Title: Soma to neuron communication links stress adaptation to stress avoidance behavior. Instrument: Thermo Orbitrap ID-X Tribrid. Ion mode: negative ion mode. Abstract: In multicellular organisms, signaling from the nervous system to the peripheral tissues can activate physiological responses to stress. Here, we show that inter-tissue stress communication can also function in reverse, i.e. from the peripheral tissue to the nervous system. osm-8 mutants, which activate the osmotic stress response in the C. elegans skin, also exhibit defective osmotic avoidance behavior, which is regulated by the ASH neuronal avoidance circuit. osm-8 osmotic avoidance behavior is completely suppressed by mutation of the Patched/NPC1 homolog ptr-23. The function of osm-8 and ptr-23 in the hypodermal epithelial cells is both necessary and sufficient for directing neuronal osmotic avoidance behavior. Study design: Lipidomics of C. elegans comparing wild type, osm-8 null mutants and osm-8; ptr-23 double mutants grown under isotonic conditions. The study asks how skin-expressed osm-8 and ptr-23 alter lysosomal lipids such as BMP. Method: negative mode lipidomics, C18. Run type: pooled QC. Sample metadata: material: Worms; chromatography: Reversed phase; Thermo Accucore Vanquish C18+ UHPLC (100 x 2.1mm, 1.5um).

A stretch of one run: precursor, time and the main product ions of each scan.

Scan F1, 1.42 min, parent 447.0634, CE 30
m/z: 59.014 Int.: 0.299
m/z: 61.988 Int.: 0.266
m/z: 87.009 Int.: 0.078
m/z: 225.007 Int.: 1.000

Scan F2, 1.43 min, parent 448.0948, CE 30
m/z: 59.014 Int.: 0.098
m/z: 61.988 Int.: 1.000
m/z: 71.057 Int.: 0.054
m/z: 100.011 Int.: 0.058
m/z: 116.858 Int.: 0.053
m/z: 225.009 Int.: 0.174
m/z: 226.008 Int.: 0.125
m/z: 272.802 Int.: 0.056
m/z: 310.301 Int.: 0.056

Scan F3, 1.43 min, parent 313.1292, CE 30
m/z: 59.014 Int.: 0.193
m/z: 74.991 Int.: 0.057
m/z: 79.958 Int.: 0.039
m/z: 91.022 Int.: 1.000
m/z: 121.973 Int.: 0.038
m/z: 143.901 Int.: 0.044
m/z: 146.907 Int.: 0.033
m/z: 297.046 Int.: 0.044

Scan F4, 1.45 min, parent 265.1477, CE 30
m/z: 96.960 Int.: 0.105
m/z: 265.148 Int.: 1.000

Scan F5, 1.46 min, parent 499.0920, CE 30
m/z: 59.014 Int.: 0.277
m/z: 61.008 Int.: 0.090
m/z: 62.049 Int.: 0.108
m/z: 68.996 Int.: 0.138
m/z: 77.902 Int.: 0.105
m/z: 112.986 Int.: 1.000
m/z: 351.093 Int.: 0.101
m/z: 449.777 Int.: 0.099
m/z: 461.331 Int.: 0.093

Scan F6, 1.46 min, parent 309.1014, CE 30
m/z: 140.977 Int.: 0.271
m/z: 150.988 Int.: 0.294
m/z: 219.052 Int.: 0.453
m/z: 291.092 Int.: 1.000
m/z: 291.196 Int.: 0.502

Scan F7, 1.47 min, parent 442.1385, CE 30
m/z: 59.014 Int.: 0.170
m/z: 61.988 Int.: 1.000
m/z: 188.976 Int.: 0.102
m/z: 227.587 Int.: 0.097

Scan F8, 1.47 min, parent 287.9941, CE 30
m/z: 59.014 Int.: 1.000
m/z: 203.974 Int.: 0.082
m/z: 227.974 Int.: 0.134

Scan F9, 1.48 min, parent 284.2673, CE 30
m/z: 59.014 Int.: 0.162
m/z: 66.969 Int.: 0.105
m/z: 128.004 Int.: 0.104
m/z: 182.007 Int.: 0.125
m/z: 284.266 Int.: 1.000

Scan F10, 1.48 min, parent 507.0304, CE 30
m/z: 59.014 Int.: 0.067
m/z: 61.988 Int.: 0.081
m/z: 85.967 Int.: 0.058
m/z: 152.806 Int.: 0.054
m/z: 284.974 Int.: 1.000
m/z: 293.231 Int.: 0.060

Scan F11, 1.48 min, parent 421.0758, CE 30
m/z: 57.034 Int.: 0.394
m/z: 59.014 Int.: 1.000
m/z: 80.965 Int.: 0.632
m/z: 114.839 Int.: 0.351
m/z: 121.029 Int.: 0.651
m/z: 241.269 Int.: 0.319
m/z: 320.823 Int.: 0.376
m/z: 367.089 Int.: 0.533

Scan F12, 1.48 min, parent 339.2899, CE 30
m/z: 125.149 Int.: 0.117
m/z: 246.927 Int.: 0.110
m/z: 248.741 Int.: 0.110
m/z: 339.293 Int.: 1.000

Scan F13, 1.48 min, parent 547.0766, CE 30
m/z: 59.014 Int.: 1.000
m/z: 73.907 Int.: 0.222
m/z: 347.349 Int.: 0.205
m/z: 497.450 Int.: 0.225

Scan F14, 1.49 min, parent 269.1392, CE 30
m/z: 198.966 Int.: 1.000

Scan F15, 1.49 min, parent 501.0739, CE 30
m/z: 59.014 Int.: 0.482
m/z: 61.988 Int.: 0.194
m/z: 112.986 Int.: 0.343
m/z: 121.030 Int.: 0.356
m/z: 270.855 Int.: 0.186
m/z: 284.975 Int.: 0.511
m/z: 353.036 Int.: 0.352
m/z: 501.078 Int.: 1.000

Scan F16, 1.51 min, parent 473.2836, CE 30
m/z: 57.035 Int.: 0.038
m/z: 59.014 Int.: 1.000
m/z: 87.009 Int.: 0.082
m/z: 473.283 Int.: 0.490

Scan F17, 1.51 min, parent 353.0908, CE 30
m/z: 59.014 Int.: 1.000
m/z: 154.806 Int.: 0.109
m/z: 293.072 Int.: 0.426

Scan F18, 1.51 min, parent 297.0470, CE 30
m/z: 66.907 Int.: 0.467
m/z: 289.754 Int.: 0.402
m/z: 297.047 Int.: 1.000

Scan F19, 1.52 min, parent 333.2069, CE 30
m/z: 57.034 Int.: 0.270
m/z: 59.014 Int.: 1.000
m/z: 61.988 Int.: 0.287
m/z: 71.050 Int.: 0.252
m/z: 87.009 Int.: 0.631
m/z: 95.051 Int.: 0.319
m/z: 96.902 Int.: 0.268
m/z: 97.066 Int.: 0.347
m/z: 143.072 Int.: 0.344
m/z: 170.203 Int.: 0.298

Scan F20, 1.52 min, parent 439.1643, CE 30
m/z: 59.014 Int.: 0.134
m/z: 78.919 Int.: 0.070
m/z: 361.134 Int.: 1.000
m/z: 421.100 Int.: 0.108

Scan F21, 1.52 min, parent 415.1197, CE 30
m/z: 59.014 Int.: 1.000
m/z: 87.009 Int.: 0.264
m/z: 100.053 Int.: 0.205
m/z: 361.129 Int.: 0.201

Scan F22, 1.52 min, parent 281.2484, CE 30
m/z: 281.142 Int.: 0.006
m/z: 281.182 Int.: 0.008
m/z: 281.249 Int.: 1.000
m/z: 281.312 Int.: 0.006
m/z: 281.330 Int.: 0.007

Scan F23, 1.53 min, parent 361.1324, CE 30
m/z: 57.035 Int.: 0.037
m/z: 59.014 Int.: 0.227
m/z: 141.858 Int.: 0.025
m/z: 301.026 Int.: 0.029
m/z: 361.133 Int.: 1.000

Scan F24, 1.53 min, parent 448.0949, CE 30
m/z: 59.014 Int.: 0.370
m/z: 61.988 Int.: 1.000
m/z: 87.210 Int.: 0.227
m/z: 225.009 Int.: 0.564
m/z: 346.649 Int.: 0.205

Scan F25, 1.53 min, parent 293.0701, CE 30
m/z: 59.014 Int.: 1.000
m/z: 101.049 Int.: 0.221
m/z: 111.132 Int.: 0.214
m/z: 163.003 Int.: 0.422
m/z: 191.071 Int.: 0.406
m/z: 233.104 Int.: 0.647
m/z: 237.079 Int.: 0.340

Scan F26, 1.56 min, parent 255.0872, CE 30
m/z: 87.009 Int.: 1.000

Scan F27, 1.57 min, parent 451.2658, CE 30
m/z: 61.988 Int.: 0.157
m/z: 70.089 Int.: 0.125
m/z: 183.150 Int.: 0.121
m/z: 229.187 Int.: 0.130
m/z: 451.268 Int.: 1.000

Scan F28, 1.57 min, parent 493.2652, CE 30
m/z: 59.014 Int.: 0.173
m/z: 61.988 Int.: 0.434
m/z: 97.866 Int.: 0.111
m/z: 112.986 Int.: 0.220
m/z: 297.243 Int.: 1.000

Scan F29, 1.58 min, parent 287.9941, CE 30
m/z: 59.014 Int.: 1.000
m/z: 87.009 Int.: 0.098
m/z: 95.894 Int.: 0.086
m/z: 227.974 Int.: 0.118

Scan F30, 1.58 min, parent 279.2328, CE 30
m/z: 154.818 Int.: 0.104
m/z: 279.233 Int.: 1.000
